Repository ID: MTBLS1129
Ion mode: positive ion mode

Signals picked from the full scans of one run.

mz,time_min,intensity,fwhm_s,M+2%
282.281,7.27,4.2e3,3,-
505.221,7.28,3.8e3,4,-
279.233,7.28,2.2e4,3,-
422.278,7.28,5.8e3,3,-
317.178,7.29,6.2e3,3,-
362.234,7.29,3.8e3,7,-
340.393,7.29,7.4e3,3,-
217.104,7.30,7.8e3,8,-
508.302,7.30,6.4e3,8,-
751.410,7.30,1.0e4,3,-
508.431,7.30,5.4e3,3,-
400.301,7.30,3.8e3,17,-
514.326,7.31,1.5e4,4,-
515.338,7.31,4.2e3,2,-
338.338,7.31,3.7e3,4,-
234.040,7.32,7.7e3,3,-
377.265,7.32,1.1e4,3,-
400.305,7.32,4.1e3,8,-
383.204,7.32,4.0e3,10,-
534.388,7.32,3.8e3,3,-
355.284,7.33,8.0e3,7,-
439.238,7.33,6.0e3,4,-
337.273,7.33,1.1e4,3,-
536.405,7.33,6.6e3,4,-
548.405,7.34,4.4e3,30,-
362.241,7.34,4.0e3,7,-
326.303,7.34,3.8e3,6,-
490.426,7.35,5.5e3,3,-
425.215,7.35,5.0e3,18,-
490.421,7.35,5.9e3,4,-
234.037,7.36,7.3e3,3,-
371.269,7.36,6.2e3,4,-
566.453,7.36,5.8e3,33,-
752.536,7.36,4.0e3,4,-
407.273,7.36,3.8e3,4,-
344.261,7.36,1.3e4,4,-
478.328,7.37,5.0e3,14,-
217.104,7.38,8.7e3,12,-
337.103,7.38,5.6e3,36,-
311.255,7.38,4.4e3,6,-
428.335,7.39,7.3e3,32,13
422.275,7.39,5.9e3,8,-
361.234,7.40,1.7e4,42,-
261.130,7.40,7.0e3,8,-
413.268,7.40,8.7e3,25,-
182.961,7.40,4.6e3,98,-
751.389,7.40,4.5e3,2,-
496.336,7.40,3.9e3,4,-
735.414,7.41,2.4e4,3,-
752.526,7.42,4.4e3,4,-
614.472,7.42,3.8e3,11,-
613.477,7.42,4.2e3,9,-
587.464,7.43,3.7e3,10,-
308.192,7.43,3.7e3,3,-
625.396,7.44,9.0e3,4,-
443.251,7.44,1.7e4,31,-
133.064,7.44,5.4e3,99,-
280.095,7.44,4.6e3,9,-
785.583,7.45,4.0e3,11,-
351.218,7.46,1.8e4,3,15
368.195,7.46,1.7e4,2,-
293.225,7.46,9.8e3,3,-
435.181,7.46,8.1e3,4,-
811.601,7.46,6.2e3,5,-
194.154,7.46,1.6e4,186,-
383.165,7.46,7.3e3,3,-
450.292,7.46,5.8e3,14,-
768.574,7.46,5.6e3,5,-
832.574,7.46,4.9e3,6,-
329.574,7.46,4.6e3,2,-
388.164,7.46,4.2e3,3,-
494.316,7.47,6.7e3,10,-
518.359,7.47,6.3e3,5,-
781.553,7.47,4.5e3,7,-
453.155,7.47,3.7e3,3,-
305.248,7.47,2.5e4,4,-
354.284,7.47,5.0e3,66,-
460.270,7.47,3.7e3,7,-
480.344,7.48,5.1e3,6,-
679.419,7.48,9.0e3,3,-
744.572,7.48,5.8e3,21,-
280.098,7.48,4.7e3,4,-
406.264,7.49,5.9e3,21,-
256.263,7.50,1.6e4,5,-
241.883,7.51,9.5e3,2,-
151.034,7.51,8.1e3,2,-
280.094,7.51,7.4e3,2,-
453.162,7.51,5.1e3,2,-
132.055,7.51,4.8e3,2,-
256.266,7.51,1.6e4,4,-
343.286,7.51,1.0e4,18,-
605.548,7.51,7.6e3,70,-
215.093,7.51,6.2e3,89,-
613.477,7.51,5.8e3,4,-
422.272,7.51,5.2e3,5,-
413.265,7.52,9.2e3,4,-
744.577,7.52,6.0e3,2,-
577.518,7.52,4.1e3,18,-
229.142,7.52,7.4e3,47,-
378.298,7.52,7.0e3,6,-
255.232,7.53,6.3e3,3,-
370.274,7.53,3.8e3,9,-
484.437,7.54,1.9e4,3,-
219.210,7.54,1.3e4,4,-
311.152,7.54,1.3e4,3,43
352.179,7.54,1.3e4,3,-
238.225,7.54,6.7e3,3,-
318.227,7.54,5.1e3,3,-
354.176,7.54,5.1e3,2,-
400.305,7.54,4.2e3,10,-
510.450,7.54,2.7e4,3,7
293.179,7.54,5.1e3,3,-
334.205,7.54,4.9e3,3,-
310.310,7.54,4.4e3,10,-
359.240,7.54,4.3e3,18,-
494.322,7.55,6.4e3,2,-
735.670,7.55,2.1e4,3,-
368.203,7.55,1.7e4,3,-
368.698,7.55,7.9e3,3,-
753.364,7.55,6.1e3,3,49
627.534,7.55,6.0e3,51,-
455.180,7.56,1.7e4,3,-
368.197,7.56,1.7e4,4,-
721.190,7.56,1.4e4,2,-
377.185,7.56,1.3e4,3,-
159.077,7.56,1.3e4,3,-
714.741,7.56,1.1e4,2,-
742.775,7.56,1.0e4,2,-
796.542,7.56,8.0e3,3,-
473.415,7.56,7.1e3,2,-
378.183,7.56,5.8e3,2,-
360.214,7.56,4.7e3,2,-
529.251,7.56,4.6e3,3,-
755.494,7.56,4.6e3,3,-
804.396,7.56,7.8e3,3,-
753.357,7.56,6.4e3,3,46
325.138,7.56,6.0e3,3,-
633.516,7.56,5.0e3,5,-
741.403,7.57,1.9e4,3,-
118.066,7.58,2.1e4,57,-
666.470,7.58,4.0e3,9,-
588.445,7.58,3.9e3,5,-
269.227,7.58,2.5e4,3,-
733.379,7.58,2.4e4,3,-
259.170,7.58,1.8e4,3,-
740.482,7.58,1.5e4,2,-
221.154,7.58,1.3e4,3,-
327.219,7.58,1.2e4,3,-
359.167,7.58,1.1e4,3,-
305.563,7.58,8.9e3,2,-
235.169,7.58,8.5e3,3,-
717.678,7.58,6.6e3,2,-
207.138,7.58,5.3e3,3,-
364.162,7.58,5.3e3,4,-
687.390,7.58,4.6e3,3,51
365.160,7.58,4.0e3,3,-
536.471,7.58,3.9e3,3,-
270.282,7.59,2.5e4,3,-
592.469,7.59,1.1e4,26,-
450.297,7.59,7.3e3,3,-
411.182,7.59,7.1e3,4,-
225.911,7.59,4.2e3,7,-
536.463,7.59,3.9e3,3,-
850.548,7.59,3.8e3,3,-
270.279,7.59,2.4e4,3,-
327.214,7.59,1.1e4,3,-
813.680,7.59,4.9e3,21,-
766.565,7.59,4.7e3,3,-
480.344,7.60,8.0e3,4,-
399.770,7.60,4.1e3,14,-
282.281,7.61,2.7e4,5,-
313.272,7.61,1.1e4,2,-
225.914,7.61,3.9e3,3,-
358.274,7.61,3.8e3,4,-
284.913,7.61,3.7e3,3,-
425.288,7.62,1.7e4,4,-
460.272,7.62,4.2e3,6,-
448.364,7.62,3.9e3,2,-
217.104,7.63,8.0e3,6,-
189.113,7.63,3.7e3,20,-
785.580,7.64,5.5e3,11,-
546.487,7.64,5.2e3,5,-
280.098,7.64,4.8e3,6,-
247.167,7.65,5.1e3,6,-
385.177,7.65,5.0e3,3,-
547.481,7.65,4.8e3,5,-
732.555,7.65,4.8e3,13,-
387.183,7.65,2.5e4,3,34
369.209,7.65,1.8e4,3,-
174.128,7.65,4.8e3,3,-
353.234,7.65,4.2e3,2,-
111.092,7.65,4.0e3,28,-
437.193,7.66,7.7e3,47,-
744.577,7.66,8.7e3,14,-
376.231,7.67,5.6e3,2,-
383.279,7.68,4.9e3,16,-
806.562,7.68,2.7e4,3,-
768.580,7.68,2.7e4,4,21
832.577,7.68,2.6e4,3,-
281.247,7.68,2.1e4,3,-
